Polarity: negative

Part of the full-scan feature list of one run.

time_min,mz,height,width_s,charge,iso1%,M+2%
1.49,735.079,3.3e1,4,-,-,-
1.49,442.000,1.8e1,4,-,-,-
1.49,1028.123,1.3e1,3,-,-,-
1.50,748.041,4.5e1,5,-,-,-
1.50,1084.179,3.4e1,8,-,-,-
1.50,404.049,2.9e1,7,-,-,-
1.50,747.072,2.8e1,7,-,-,-
1.50,230.957,1.9e1,3,-,-,-
1.50,486.941,1.3e1,5,-,-,-
1.50,145.058,1.2e1,5,-,-,-
1.51,611.138,2.4e1,6,-,-,-
1.51,818.013,2.2e1,6,-,-,-
1.51,454.978,1.1e1,4,-,-,-
1.51,1176.055,7.1e0,5,-,-,-
1.51,1163.038,7.1e0,5,-,-,-
1.52,816.021,4.4e1,3,-,-,-
1.52,152.896,2.6e1,4,-,-,-
1.52,1085.155,1.3e1,5,-,-,-
1.52,542.063,1.3e1,6,-,-,-
1.52,777.090,1.2e1,5,-,-,-
1.52,971.198,8.1e0,5,-,-,-
1.52,330.992,7.1e0,6,-,-,-
1.53,848.139,6.1e0,5,-,-,-
1.54,332.011,1.7e1,7,-,-,-
1.54,869.144,1.2e1,6,-,-,-
1.55,769.062,3.0e1,10,-,-,-
1.55,143.001,1.4e1,7,-,-,-
1.55,439.058,6.8e0,3,-,-,-
1.55,1116.056,6.1e0,4,-,-,-
1.56,468.007,3.1e1,10,-,-,-
1.56,840.110,1.1e1,3,-,-,-
1.56,210.912,7.1e0,4,-,-,-
1.56,662.106,2.1e1,7,-,-,-
1.56,111.009,1.3e1,6,-,-,-
1.56,469.989,7.1e0,4,-,-,-
1.57,1022.139,3.2e1,5,-,-,-
1.57,1023.163,1.7e1,3,-,-,-
1.57,111.013,1.4e1,6,-,-,-
1.57,135.970,1.2e1,2,-,-,-
1.57,347.914,1.2e1,4,-,-,-
1.57,566.050,1.1e1,4,-,-,-
1.58,759.006,2.1e1,5,-,-,-
1.58,247.839,2.0e1,3,-,-,-
1.58,341.112,1.1e1,9,-,-,-
1.58,1192.065,9.1e0,5,-,-,-
1.60,345.919,3.7e1,5,-,-,-
1.60,226.881,1.6e1,7,-,-,-
1.60,168.897,1.4e1,4,-,-,-
1.60,620.021,1.1e1,5,-,-,-
1.60,103.922,1.1e1,7,-,-,-
1.60,1100.086,1.0e1,6,-,-,-
1.61,345.914,4.3e1,7,-,-,-
1.61,428.955,4.2e1,4,-,-,-
1.61,241.001,1.6e1,4,-,-,-
1.61,830.004,1.5e1,4,-,-,-
1.61,146.026,1.0e1,4,-,-,-
1.61,260.021,8.1e0,5,-,-,-
1.62,773.013,3.8e1,3,-,-,-
1.62,195.032,2.7e1,6,-,-,-
1.62,458.964,1.8e1,4,-,-,-
1.62,425.876,1.2e1,4,-,-,-
1.62,1134.044,1.1e1,4,-,-,-
1.62,116.933,1.1e1,4,-,-,-
1.62,133.052,1.0e1,3,-,-,-
1.63,486.966,2.0e1,8,-,-,-
1.64,833.033,3.5e1,7,-,-,-
1.64,1208.048,8.1e0,4,-,-,-
1.64,831.027,6.1e0,6,-,-,-
1.65,209.900,9.3e0,5,-,-,-
1.65,1154.004,7.1e0,5,-,-,-
1.66,1129.024,3.0e1,4,-,-,-
1.66,742.043,2.3e1,8,-,-,-
1.66,195.973,1.7e1,4,-,-,-
1.66,865.025,6.9e0,5,-,-,-
1.66,840.968,6.1e0,6,-,-,-
1.67,508.917,3.3e1,8,-,-,-
1.67,661.071,1.6e1,6,-,-,-
1.67,606.888,1.4e1,5,-,-,-
1.67,290.988,3.9e1,8,-,-,-
1.67,772.991,3.9e1,7,-,-,-
1.67,1182.049,2.3e1,3,-,-,-
1.67,400.007,1.6e1,6,-,-,-
1.67,797.980,1.6e1,6,-,-,-
1.68,759.021,3.4e1,6,-,-,-
1.68,740.061,2.8e1,9,-,-,-
1.68,332.014,2.5e1,4,-,-,-
1.68,1152.035,2.3e1,8,-,-,-
1.68,692.014,1.8e1,5,-,-,-
1.68,789.048,1.8e1,5,-,-,-
1.68,667.107,1.7e1,8,-,-,-
1.68,134.974,1.0e1,5,-,-,-
1.68,128.039,9.3e0,6,-,-,-
1.69,816.035,2.5e1,5,-,-,-
1.69,1133.030,2.3e1,4,-,-,-
1.69,115.005,1.6e1,5,-,-,-
1.69,721.055,1.3e1,5,-,-,-
1.69,1136.032,1.1e1,5,-,-,-
1.69,464.041,6.9e0,5,-,-,-
1.70,1131.027,4.3e1,6,-,-,-
1.70,195.036,4.2e1,5,-,-,-
1.70,508.909,2.9e1,9,-,-,-
1.70,743.026,2.3e1,4,-,-,-
1.70,196.959,2.0e1,7,-,-,-
1.70,498.010,1.8e1,5,-,-,-
1.70,891.173,1.5e1,3,-,-,-
1.70,792.121,1.4e1,3,-,-,-
1.71,116.019,4.6e1,9,-,-,-
1.71,868.951,2.9e1,4,1,45,-
1.71,515.946,2.2e1,6,-,-,-
1.71,485.910,1.4e1,4,-,-,-
1.71,347.917,9.1e0,5,-,-,-
1.71,520.065,8.1e0,7,-,-,-
1.72,266.894,4.5e1,7,-,-,-
1.72,1189.055,3.9e1,4,-,-,-
1.72,227.024,3.9e1,10,-,-,-
1.72,180.000,2.1e1,9,-,-,-
1.72,538.921,1.7e1,4,-,-,-
1.72,145.054,1.1e1,8,-,-,-
1.72,197.966,5.1e0,5,-,-,-
1.73,749.083,2.6e1,6,-,-,-
1.73,226.877,2.0e1,4,-,-,-
1.73,867.957,1.9e1,4,-,-,-
1.73,803.999,1.0e1,2,-,-,-
1.73,392.042,4.2e1,7,-,-,-
1.73,777.073,3.4e1,2,-,-,-
1.73,345.918,3.1e1,6,-,-,-
1.73,469.990,1.7e1,7,-,-,-
1.73,970.173,1.6e1,6,-,-,-
1.74,135.971,3.1e1,5,-,-,-
1.74,428.956,2.9e1,5,-,-,-
1.74,115.007,2.0e1,5,-,-,-
1.74,440.963,1.7e1,4,-,-,-
1.74,819.066,7.8e0,4,-,-,-
1.74,376.872,6.2e0,5,-,-,-
1.75,168.890,1.3e1,3,-,-,-
1.75,524.941,9.0e0,4,-,-,-
1.75,101.027,5.7e0,4,-,-,-
1.76,913.273,2.3e1,4,-,-,-
1.76,362.945,1.8e1,6,-,-,-
1.78,631.172,1.4e1,4,-,-,-
1.80,188.061,1.7e1,3,-,-,-
1.80,1045.314,1.6e1,4,-,-,-
1.81,306.078,3.3e1,4,-,-,-
1.81,152.902,1.7e1,5,-,-,-
1.81,344.037,1.3e1,5,-,-,-
1.81,103.919,1.3e1,4,-,-,-
1.81,102.055,1.0e1,3,-,-,-
1.82,649.074,9.1e0,5,-,-,-
1.82,132.873,8.1e0,3,-,-,-
1.84,312.113,3.3e1,3,-,-,-
1.84,429.047,1.3e1,3,-,-,-
1.84,363.029,6.3e0,5,-,-,-
1.86,764.222,4.1e1,4,-,-,-
1.86,352.008,3.7e1,6,-,-,-
1.87,308.018,2.4e1,4,-,-,-
1.87,120.994,6.1e0,3,-,-,-
1.89,306.080,4.1e1,5,-,-,-
1.89,456.949,7.8e0,5,-,-,-
1.89,143.043,4.1e0,5,-,-,-
1.89,151.043,4.1e0,4,-,-,-
1.89,344.048,4.2e1,3,-,-,-
1.89,709.123,3.6e1,4,-,-,-
1.89,259.027,1.0e1,4,-,-,-
1.89,119.051,9.1e0,4,-,-,-
1.90,614.142,2.8e1,4,-,-,-
1.90,669.066,1.4e1,5,-,-,-
1.90,117.018,1.1e1,3,-,-,-
1.91,359.023,4.1e1,5,-,-,-
1.91,514.146,4.1e1,3,-,-,-
1.91,309.128,2.2e1,3,-,-,-
1.93,326.117,4.1e1,4,-,-,-
1.93,245.116,2.1e1,3,-,-,-
1.93,113.027,8.1e0,5,-,-,-
1.93,162.989,7.1e0,5,-,-,-
1.94,116.929,1.8e1,11,-,-,-
1.95,159.904,5.1e0,4,-,-,-
1.96,569.084,1.2e1,4,-,-,-
1.96,260.020,1.2e1,5,-,-,-
1.96,682.112,5.1e0,7,-,-,-
1.97,161.048,1.0e1,3,-,-,-
1.98,306.091,1.6e1,5,-,-,-
1.99,341.116,1.6e1,4,-,-,-
2.00,173.877,4.1e0,3,-,-,-
2.01,540.064,8.1e0,5,-,-,-
2.04,1007.298,1.8e1,3,-,-,-
2.05,130.087,4.4e1,3,-,-,-
2.05,161.046,1.4e1,6,-,-,-
2.06,783.180,7.1e0,4,-,-,-
2.07,103.918,7.1e0,7,-,-,-
2.09,645.201,4.2e1,5,-,-,-
2.09,341.108,9.1e0,4,-,-,-
2.09,217.863,6.1e0,4,-,-,-
2.09,113.025,5.0e0,4,-,-,-
2.10,132.868,4.1e0,7,-,-,-
2.11,1323.449,2.9e1,5,-,-,-
2.11,183.014,1.7e1,14,-,-,-
2.11,134.986,6.3e0,5,-,-,-
2.11,218.876,5.1e0,5,-,-,-
2.12,559.201,4.5e1,3,-,-,-
2.12,262.871,5.1e0,4,-,-,-
2.12,154.891,3.0e0,5,-,-,-
2.13,389.040,4.1e0,5,-,-,-
2.15,565.057,1.0e1,5,-,-,-
2.15,118.995,3.0e0,5,-,-,-
2.16,146.938,9.1e0,6,-,-,-
2.16,355.115,3.7e1,2,-,-,-
2.16,613.146,1.5e1,6,-,-,-
2.16,306.080,8.4e0,5,-,-,-
2.17,534.105,3.0e1,4,-,-,-
2.19,436.045,3.0e1,4,-,-,-
2.19,102.951,1.6e1,5,-,-,-
2.19,113.032,6.1e0,6,-,-,-
2.20,137.012,4.6e1,13,-,-,-
2.20,117.929,5.1e0,5,-,-,-
2.21,122.026,1.0e1,2,-,-,-
2.22,479.046,3.5e1,3,-,-,-
2.22,113.026,1.4e1,4,-,-,-
2.22,134.872,6.1e0,4,-,-,-
2.27,373.670,4.3e1,2,-,-,-
2.27,1510.230,2.8e1,3,-,-,-
2.27,1182.067,4.6e1,5,-,-,-
2.27,1179.072,4.1e1,4,1,113,-
2.27,1652.148,3.9e1,2,-,-,-
2.27,145.052,3.9e1,4,-,-,-
2.27,1590.158,3.4e1,3,-,-,-
2.27,1626.063,3.4e1,3,-,-,-
2.27,1628.073,2.5e1,2,-,-,-
2.27,1163.205,2.5e1,4,-,-,-
2.27,128.935,2.3e1,6,-,-,-
2.27,354.042,2.1e1,4,-,-,-
2.28,1548.133,3.8e1,3,1,79,-
2.28,1254.043,3.5e1,3,-,-,-
2.28,178.985,3.4e1,5,-,-,-
2.28,694.019,3.1e1,2,-,-,-
2.28,191.998,2.6e1,4,-,-,-
2.28,101.026,2.1e1,4,-,-,-
2.28,865.010,1.6e1,4,-,-,-
2.28,489.954,1.5e1,3,-,-,-
2.28,119.036,1.5e1,3,-,-,-
2.28,1267.121,1.5e1,4,-,-,-
2.28,1644.063,9.6e0,4,-,-,-
2.29,792.143,3.8e1,5,-,-,-
2.29,1158.098,3.7e1,5,-,-,-
2.29,762.124,3.4e1,3,-,-,-
2.29,163.063,3.3e1,5,-,-,-
2.29,772.056,1.9e1,4,-,-,-
2.29,763.098,1.6e1,3,-,-,-
2.29,346.822,1.6e1,6,-,-,-
2.29,1039.206,1.4e1,3,-,-,-
2.29,989.131,1.2e1,3,-,-,-
2.29,376.334,1.1e1,6,-,-,-
2.30,898.982,3.8e1,6,-,-,-
2.30,338.972,2.8e1,5,-,-,-
2.30,408.040,2.1e1,6,-,-,-
2.32,803.016,4.1e1,3,-,-,-
2.32,689.096,3.2e1,2,-,-,-
2.32,555.998,2.9e1,5,-,-,-
2.33,522.926,3.4e1,7,-,-,-
2.33,345.919,2.9e1,4,-,-,-
2.33,804.009,1.5e1,3,-,-,-
2.33,345.911,4.6e1,5,-,-,-
2.33,414.022,2.5e1,3,-,-,-
2.36,152.899,3.1e1,5,-,-,-
2.36,427.974,1.6e1,4,-,-,-
2.37,404.075,4.0e1,3,-,-,-
2.37,301.105,1.9e1,6,-,-,-
2.38,115.918,4.1e0,3,-,-,-
2.38,230.842,3.1e0,4,-,-,-
2.38,564.005,1.3e1,2,-,-,-
2.39,572.047,8.1e0,4,-,-,-
2.39,210.908,5.1e0,5,-,-,-
2.40,183.015,1.2e1,7,-,-,-
2.40,612.164,9.1e0,4,-,-,-
2.40,103.921,5.4e0,5,-,-,-
2.41,509.058,1.9e1,4,-,-,-
2.41,229.029,3.0e0,4,-,-,-
2.43,116.927,1.3e1,5,-,-,-
2.43,102.949,1.2e1,7,-,-,-
2.45,358.035,2.6e1,7,-,-,-
2.46,113.024,1.5e1,4,-,-,-
2.46,537.116,5.1e0,3,-,-,-
2.49,102.952,1.4e1,6,-,-,-
2.50,118.994,5.1e0,6,-,-,-
2.51,466.053,3.3e1,4,-,-,-
2.54,125.026,1.2e1,3,-,-,-
2.56,341.087,4.2e1,4,-,-,-
2.56,117.931,6.1e0,6,-,-,-
2.56,178.850,4.1e0,3,-,-,-
2.57,147.046,4.3e1,4,-,-,-
2.57,481.032,2.2e1,6,-,-,-
2.57,388.044,1.2e1,4,-,-,-
2.57,162.891,5.2e0,4,-,-,-
2.58,495.043,3.4e1,2,-,-,-
2.58,116.930,2.0e1,8,-,-,-
2.58,122.026,2.0e1,3,-,-,-
2.58,535.097,9.1e0,4,-,-,-
2.58,101.028,4.1e0,4,-,-,-
2.59,493.025,3.6e1,2,-,-,-
2.59,481.041,2.8e1,5,-,-,-
2.59,511.044,1.9e1,4,-,-,-
2.59,462.035,1.6e1,4,-,-,-
2.60,422.028,4.5e1,3,-,-,-
2.60,102.946,1.4e1,3,-,-,-
2.60,178.979,9.8e0,4,-,-,-
2.62,146.940,7.1e0,8,-,-,-
2.62,145.933,5.1e0,5,-,-,-
2.65,114.057,2.8e1,4,-,-,-
2.66,459.996,3.4e1,3,-,-,-
2.66,178.974,5.1e0,5,-,-,-
2.66,152.012,3.2e1,2,-,-,-
2.66,589.053,1.8e1,3,-,-,-
2.66,388.033,1.4e1,3,-,-,-
2.66,156.070,1.3e1,7,-,-,-
2.67,480.073,3.9e1,2,-,-,-
2.67,439.943,2.9e1,2,-,-,-
2.67,153.023,2.7e1,3,-,-,-
2.67,101.022,1.2e1,3,-,-,-
2.67,174.880,4.1e0,5,-,-,-
2.68,662.085,4.5e1,3,-,-,-
2.68,453.057,7.1e0,2,-,-,-
2.69,469.054,5.1e0,3,-,-,-
2.70,116.931,1.8e1,6,-,-,-
2.71,535.089,6.1e0,6,-,-,-
2.72,500.116,7.1e0,3,-,-,-
2.72,162.894,6.1e0,6,-,-,-
2.73,567.104,3.7e0,5,-,-,-
2.74,206.974,8.8e0,5,-,-,-
2.75,373.051,2.7e1,6,-,-,-
2.75,115.917,3.0e0,4,-,-,-
2.76,121.029,1.4e1,4,-,-,-
2.76,236.976,1.3e1,3,-,-,-
2.76,118.991,6.9e0,3,-,-,-
2.77,295.999,1.3e1,6,-,-,-
2.77,374.046,2.7e1,8,-,-,-
2.77,134.988,1.0e1,7,-,-,-
2.78,514.218,2.5e1,4,-,-,-
2.79,384.044,3.0e1,3,-,-,-
2.82,409.973,2.0e1,4,-,-,-
2.82,600.117,4.1e0,5,-,-,-
2.83,451.050,3.2e1,4,-,-,-
2.83,360.007,1.8e1,5,-,-,-
2.83,393.975,8.1e0,3,-,-,-
2.85,354.085,2.2e1,4,-,-,-
2.85,405.999,4.1e0,4,-,-,-
2.86,579.011,4.3e1,3,-,-,-
2.87,152.898,2.2e1,4,-,-,-
2.87,480.861,9.1e0,3,-,-,-
2.87,107.053,3.0e0,2,-,-,-
2.88,197.045,4.4e1,3,-,-,-
2.88,531.005,3.3e1,4,-,-,-
2.88,628.990,1.9e1,3,-,-,-
2.88,375.055,6.1e0,3,-,-,-
2.90,611.154,1.4e1,3,-,-,-
2.91,593.176,3.6e1,2,-,-,-
2.91,223.064,2.1e1,5,-,-,-
2.91,118.991,8.1e0,6,-,-,-
2.91,112.989,4.1e0,5,-,-,-
2.92,102.950,1.5e1,7,-,-,-
2.92,533.159,8.1e0,4,-,-,-
2.93,183.017,1.5e1,13,-,-,-
2.93,179.055,1.1e1,5,-,-,-
2.93,102.954,1.3e1,5,-,-,-
2.94,146.937,8.1e0,5,-,-,-
2.95,358.027,1.2e1,6,-,-,-
2.96,103.926,1.1e1,4,-,-,-
2.97,485.972,3.7e1,4,-,-,-
2.97,259.014,3.0e1,3,-,-,-
2.97,274.995,2.1e1,2,-,-,-
2.97,438.057,1.9e1,4,-,-,-
2.97,144.050,1.2e1,3,-,-,-
2.98,828.044,3.4e1,3,-,-,-
2.98,101.025,3.0e0,4,-,-,-
2.99,184.882,7.5e0,3,-,-,-
2.99,253.930,1.7e1,3,-,-,-
2.99,247.966,1.5e1,4,-,-,-
2.99,134.864,5.1e0,5,-,-,-
2.99,115.925,4.1e0,4,-,-,-
3.00,229.018,9.1e0,5,-,-,-
3.00,203.978,6.1e0,4,-,-,-
3.01,979.309,3.0e0,2,-,-,-
3.03,517.157,2.6e1,4,-,-,-
3.04,101.945,7.1e0,2,-,-,-
3.04,103.918,6.4e0,4,-,-,-
3.04,112.985,4.1e0,4,-,-,-
3.05,137.011,4.3e1,14,-,-,-
3.05,134.991,1.0e1,5,-,-,-
3.05,571.134,3.0e0,5,-,-,-
3.06,183.018,1.5e1,6,-,-,-
3.09,102.952,1.8e1,5,-,-,-
3.09,146.939,1.2e1,8,-,-,-
3.09,134.873,4.1e0,3,-,-,-
3.10,173.873,8.1e0,3,-,-,-
3.10,728.167,6.1e0,4,-,-,-
3.10,180.908,4.1e0,2,-,-,-
3.10,179.059,3.0e0,4,-,-,-
3.10,116.930,2.0e1,18,-,-,-
3.10,610.131,9.1e0,5,-,-,-
3.10,190.927,7.5e0,3,-,-,-
3.10,159.894,3.0e0,3,-,-,-
3.12,857.122,5.0e0,4,-,-,-
